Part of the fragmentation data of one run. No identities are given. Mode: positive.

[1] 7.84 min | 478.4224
>20%:
478.422, 450.426
<20%:
446.393, 460.409, 268.178, 451.427, 240.181, 448.409, 461.413, 250.165, 447.398, 294.305, 418.399, 186.129, 236.148, 292.290, 154.103, 135.093, 449.411, 452.438, 133.075, 416.379

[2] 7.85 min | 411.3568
>20%:
411.356, 161.075
<20%:
163.126, 275.261, 135.092, 175.092, 163.089, 119.059, 149.075, 368.380, 177.145, 81.039, 109.073, 95.057, 123.091, 157.079, 97.037, 121.075, 109.037, 83.055, 229.146, 409.217

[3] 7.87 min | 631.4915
>20%:
631.491, 319.214
<20%:
474.311, 375.244, 586.439, 530.374, 629.502, 320.220, 475.317, 313.263, 531.373, 587.440, 418.246, 376.248, 355.061, 628.499, 628.447, 629.362, 121.074, 377.253, 628.570, 209.098

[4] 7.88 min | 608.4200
>20%:
608.420
<20%:
606.479, 605.478, 605.424, 606.415, 313.261, 547.263, 548.275, 452.386, 591.502, 109.073, 195.081, 279.222, 411.363, 576.452, 147.093, 450.369, 296.323, 438.358, 95.055, 123.091, 588.526

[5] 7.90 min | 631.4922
>20%:
631.493, 474.309, 530.374, 319.213, 586.438
<20%:
629.471, 629.516, 531.375, 418.245, 375.243, 475.312, 587.439, 320.217, 628.494, 221.097, 532.379, 629.355, 209.059, 357.052, 313.264, 628.451, 419.247

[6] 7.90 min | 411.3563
>20%:
411.357
<20%:
275.261, 147.095, 81.038, 135.093, 95.059, 157.079, 121.075, 123.091, 161.075, 133.078, 175.091, 163.090, 393.350, 159.096, 163.127, 409.218, 107.059, 147.060, 161.109, 109.076, 177.141

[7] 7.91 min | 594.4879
>20%:
594.487
<20%:
592.470, 576.472, 591.467, 172.112, 577.478, 591.528, 592.673

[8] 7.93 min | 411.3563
>20%:
411.355
<20%:
161.075, 275.261, 123.090, 95.057, 135.094, 149.074, 149.109, 107.060, 191.161, 175.091, 163.091, 352.384, 119.059, 157.080, 137.108, 163.122, 237.096, 109.073, 97.073, 159.095, 147.093

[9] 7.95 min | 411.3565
>20%:
411.354, 109.037
<20%:
161.075, 175.092, 137.110, 119.060, 135.094, 163.127, 95.056, 121.075, 409.210, 107.058, 109.073, 81.038, 149.109, 123.090, 131.060, 151.128, 157.080, 351.165, 111.091, 171.098

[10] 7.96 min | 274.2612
>20%:
274.261
<20%:
256.249, 254.235, 102.062, 257.251

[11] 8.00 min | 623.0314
>20%:
623.031, 540.003, 477.985, 621.505, 558.016
<20%:
455.983, 393.964, 475.989, 415.967, 413.968, 541.005, 457.976, 331.944, 351.952, 620.497, 290.917, 363.244, 395.958, 621.448, 289.935, 349.958, 589.477

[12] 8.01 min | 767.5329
>20%:
767.531, 511.286
<20%:
512.288, 765.599, 591.495, 764.585, 765.544, 483.290, 423.368, 634.506, 763.575, 765.450, 484.292, 109.075, 732.587, 437.329, 578.502, 592.496, 764.702, 467.295, 305.194, 482.331

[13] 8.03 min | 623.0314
>20%:
540.004, 623.032, 477.984, 558.015, 475.990
<20%:
621.505, 393.965, 455.983, 413.972, 415.966, 541.006, 331.946, 351.954, 620.497, 457.980, 333.938, 621.427, 289.929, 395.960, 329.950

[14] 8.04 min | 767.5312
>20%:
767.530, 511.287
<20%:
765.592, 764.586, 765.558, 512.289, 591.491, 423.355, 731.577, 483.297, 763.608, 765.430, 227.120, 746.612, 592.507, 440.381, 436.347, 349.190, 315.149, 324.241, 513.293, 207.081

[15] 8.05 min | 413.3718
>20%:
109.037, 97.036, 413.373
<20%:
395.358, 187.128, 159.094, 123.054, 110.042, 411.437, 149.110, 411.362, 199.128, 119.061, 133.078, 109.075, 123.091, 255.194, 163.088, 147.093, 79.022, 410.431, 175.126

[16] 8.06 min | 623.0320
>20%:
623.030, 540.005, 477.987, 621.504, 558.016, 475.991, 455.984
<20%:
393.964, 415.966, 331.944, 413.970, 351.951, 541.009, 620.487, 290.914, 289.928, 457.977, 353.948, 269.925, 478.986, 333.943, 287.936

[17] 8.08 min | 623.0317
>20%:
623.032, 540.004, 477.987, 558.014, 621.507
<20%:
475.989, 393.963, 455.984, 413.970, 415.966, 541.008, 351.951, 457.980, 331.943, 333.942, 620.503, 289.930, 395.955, 621.420, 411.975, 559.015, 353.945

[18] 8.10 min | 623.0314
>20%:
623.032, 540.003, 477.986, 558.015, 475.991, 393.965
<20%:
455.984, 413.970, 331.945, 415.967, 351.953, 541.005, 621.506, 457.976, 289.929, 269.924, 290.915, 353.948, 311.939, 329.949, 125.967, 391.968

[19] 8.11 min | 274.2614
>20%:
274.263, 256.250
<20%:
254.230, 230.124, 257.251, 102.061, 88.046, 255.237, 117.042, 124.060, 212.222

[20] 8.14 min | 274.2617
>20%:
274.261, 256.249
<20%:
254.233, 257.256, 106.060, 88.043, 230.119, 191.069, 255.240

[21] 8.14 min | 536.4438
>20%:
536.443, 464.385
<20%:
208.188, 311.282, 465.389, 283.252, 518.436, 534.506, 256.248, 121.077, 450.366, 109.074, 264.257, 534.451, 478.493, 480.378, 508.447, 245.211, 119.059, 112.050, 451.378, 145.079

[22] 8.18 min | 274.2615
>20%:
274.262, 256.250
<20%:
254.234, 88.046, 102.065, 212.218, 106.058, 272.245

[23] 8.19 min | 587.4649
>20%:
587.465, 331.217
<20%:
332.217, 585.445, 585.495, 584.469, 333.224, 584.511, 168.118, 298.300, 558.016, 566.553, 487.405, 209.097, 584.560, 585.376, 568.505, 584.425, 71.016, 280.284

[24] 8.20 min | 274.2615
>20%:
274.262, 256.249
<20%:
254.232, 212.219, 106.058, 88.046, 272.247, 230.229

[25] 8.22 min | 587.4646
>20%:
587.465, 331.215
<20%:
332.219, 585.449, 585.518, 584.500, 168.119, 333.229, 95.058, 209.095, 558.019, 298.299, 567.552, 487.371, 566.542, 283.254, 487.416, 137.112, 189.105, 397.337, 585.285, 208.080

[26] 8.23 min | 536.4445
>20%:
536.444
<20%:
464.381, 534.436, 256.252, 208.189, 284.281, 533.461, 311.284, 438.364, 465.387, 135.093, 147.096, 466.399, 534.514, 508.453, 450.366, 109.074, 149.111, 264.257, 478.491, 480.382, 163.089

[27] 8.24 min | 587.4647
>20%:
587.463, 331.215
<20%:
332.218, 585.457, 168.118, 209.097, 584.493, 133.078, 333.225, 245.138, 487.388, 208.083, 175.130

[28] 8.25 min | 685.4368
>20%:
685.437
<20%:
683.554

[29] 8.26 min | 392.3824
>20%:
364.385, 392.382, 154.137, 182.134, 365.389
<20%:
155.140, 95.055, 168.151, 183.137, 292.282, 93.041, 121.075, 107.058, 96.053, 109.074, 278.273

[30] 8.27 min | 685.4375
>20%:
685.437

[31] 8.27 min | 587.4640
>20%:
587.463, 331.215
<20%:
332.219, 585.482, 333.224, 209.098, 487.374, 558.016, 245.138, 584.514, 584.463, 147.092, 585.279, 248.148, 440.381, 237.096, 334.232, 283.247, 411.364

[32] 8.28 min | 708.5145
>20%:
551.327, 607.391, 495.263, 663.455, 608.396, 552.332, 664.458, 496.266
<20%:
439.198, 609.399, 665.462, 553.331, 440.205, 497.274, 706.565, 708.522, 705.552, 666.463

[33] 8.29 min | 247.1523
>20%:
124.062, 148.064
<20%:
165.095, 107.032, 125.064, 228.213, 189.095

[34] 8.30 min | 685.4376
>20%:
685.438

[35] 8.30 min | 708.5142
>20%:
551.327, 607.392, 495.263, 663.454, 608.394, 552.330, 664.458, 496.266
<20%:
439.198, 609.397, 665.461, 553.336, 440.202, 497.271, 383.132, 708.519

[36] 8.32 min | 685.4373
>20%:
685.437

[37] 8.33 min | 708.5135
>20%:
551.327, 607.391, 495.264, 663.456, 608.395, 552.331, 664.458, 496.267
<20%:
439.200, 609.399, 665.464, 553.337, 440.202, 497.272

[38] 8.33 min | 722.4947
>20%:
685.437, 686.441
<20%:
551.328, 495.264, 607.390, 663.455, 552.331, 608.395, 496.267, 664.457, 439.198

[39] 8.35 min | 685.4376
>20%:
685.437

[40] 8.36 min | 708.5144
>20%:
551.327, 607.391, 495.263, 663.454, 552.332, 608.393, 664.457, 496.267
<20%:
439.199, 609.397, 665.462, 553.336, 497.267, 440.200, 708.518, 383.134

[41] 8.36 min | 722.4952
>20%:
685.437, 686.440
<20%:
551.327, 495.263, 607.390, 663.455, 552.330, 608.394, 664.458, 496.266, 439.197

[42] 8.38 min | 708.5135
>20%:
551.327, 495.263, 607.391, 663.454, 552.330, 608.394, 664.458, 496.267
<20%:
439.198, 553.334, 609.397, 665.461, 497.270, 440.204, 383.135, 708.513

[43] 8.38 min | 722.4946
>20%:
685.437, 686.440
<20%:
551.327, 495.263, 607.390, 663.454, 552.330, 608.394, 664.458, 496.266, 439.199

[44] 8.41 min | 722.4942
>20%:
685.437, 686.441, 551.328
<20%:
495.263, 607.391, 663.455, 608.395, 552.330, 496.267, 664.458, 439.199

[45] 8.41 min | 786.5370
>20%:
124.062, 551.327, 607.391, 663.454, 495.263
<20%:
608.395, 664.459, 552.331, 125.061, 496.268, 439.199, 122.071, 665.461, 609.399

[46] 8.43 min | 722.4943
>20%:
685.438, 686.442, 495.264, 551.328, 607.391
<20%:
663.456, 552.331, 608.395, 496.267, 664.458, 439.200

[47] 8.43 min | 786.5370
>20%:
124.062, 607.392, 551.328, 663.455, 495.264
<20%:
608.393, 552.332, 664.459, 125.062, 496.267, 609.395, 122.070, 123.068, 439.199, 665.459, 553.333

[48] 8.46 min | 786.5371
>20%:
124.062, 551.327, 607.391, 495.264, 663.453
<20%:
608.395, 552.331, 664.457, 125.062, 496.266, 123.067, 122.071, 439.200, 665.460

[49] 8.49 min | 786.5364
>20%:
124.062, 607.391, 551.327, 495.263, 663.456
<20%:
664.457, 608.394, 552.331, 125.062, 496.267, 439.200, 609.395, 122.071, 665.465, 123.067, 553.336

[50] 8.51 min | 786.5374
>20%:
124.061, 551.327, 607.390, 495.264
<20%:
663.456, 608.394, 552.332, 125.062, 496.266, 664.459, 439.199, 123.067, 122.071, 609.394

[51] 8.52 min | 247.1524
>20%:
124.062, 148.064
<20%:
165.094, 125.066, 149.070, 107.033

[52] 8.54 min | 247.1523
>20%:
124.061, 148.065
<20%:
165.093, 107.033, 125.061, 83.030, 189.095, 149.068, 190.122

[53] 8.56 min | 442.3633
>20%:
442.363, 176.051
<20%:
440.383, 177.059, 180.045, 245.212

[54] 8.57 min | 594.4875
>20%:
594.488
<20%:
592.471, 592.502, 591.489, 533.241, 592.683, 311.288, 562.462, 340.352, 121.077, 534.255, 576.470, 592.569, 591.431, 524.402, 312.320, 533.276, 450.361, 291.140, 283.251, 591.381, 591.267

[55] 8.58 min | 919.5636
>20%:
919.562, 578.287, 622.279
<20%:
623.288, 901.549, 563.264, 902.551, 579.291, 917.551, 518.232, 591.261, 903.566, 536.240, 592.262, 604.271, 535.229, 534.266, 492.249, 491.239, 605.263, 519.269, 575.271

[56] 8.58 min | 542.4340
>20%:
542.434, 540.533
<20%:
311.286, 256.250, 284.283, 283.252, 257.256, 539.518, 312.288, 209.063, 164.050, 540.443, 472.411, 539.442, 302.293, 503.430, 193.065, 121.073, 522.523, 88.047, 120.054, 285.287

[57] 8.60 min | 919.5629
>20%:
919.562, 622.276, 578.289, 591.258, 901.552, 563.262
<20%:
579.292, 902.550, 917.570, 592.260, 477.267, 506.262, 623.279, 518.227, 564.266, 535.237, 535.270, 604.267, 651.283, 536.251, 593.277, 549.251

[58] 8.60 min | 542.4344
>20%:
542.434
<20%:
540.532, 256.251, 311.287, 284.282, 283.252, 257.255, 540.432, 285.291, 120.055, 164.049, 539.446, 284.255, 123.094, 166.062, 319.184, 312.283, 146.038, 302.293, 426.368, 109.071, 527.456

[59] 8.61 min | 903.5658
>20%:
903.567, 901.549, 661.303, 575.265, 885.554, 900.541, 662.300
<20%:
576.265, 591.257, 886.562, 520.240, 515.243, 592.261, 593.275, 899.538, 589.246, 609.268, 521.248, 606.279, 625.263, 547.268, 840.502

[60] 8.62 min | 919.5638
>20%:
919.562, 591.262, 578.288, 622.274, 901.549
<20%:
563.264, 902.555, 592.261, 477.262, 506.265, 623.280, 536.238, 579.291, 535.248, 519.271, 677.301, 518.231, 531.233, 917.549, 564.271, 593.263, 609.266

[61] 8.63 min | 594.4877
>20%:
594.488
<20%:
591.485, 533.258, 311.287, 592.510, 592.676, 312.319, 524.409, 592.567, 562.464, 109.074, 534.251, 591.384, 591.418, 163.093, 592.394, 151.091, 235.117, 563.501, 137.073, 591.302, 324.349

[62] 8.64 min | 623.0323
>20%:
623.032, 540.004, 477.984, 558.016, 393.964, 455.980
<20%:
475.993, 415.970, 413.964, 331.944, 621.507, 620.509, 541.004, 290.919, 395.970, 333.942, 247.918, 289.941, 351.955, 329.950, 373.957, 287.936

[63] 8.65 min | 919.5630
>20%:
919.563, 591.258, 578.287, 622.277, 901.549, 592.263
<20%:
902.552, 677.297, 579.289, 563.265, 477.260, 535.269, 903.566, 503.244, 506.264, 518.230, 609.270, 536.240, 604.266, 549.247, 531.237, 678.308

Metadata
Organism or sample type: Trachymyrmex septentrionalis and its fungal garden
Instrument: impact HD
Sample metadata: latitude and longitude as deposited: 39.87 N, 74.53 W; material: fungus garden; extract: dichloromethane:methanol 2:1
Project: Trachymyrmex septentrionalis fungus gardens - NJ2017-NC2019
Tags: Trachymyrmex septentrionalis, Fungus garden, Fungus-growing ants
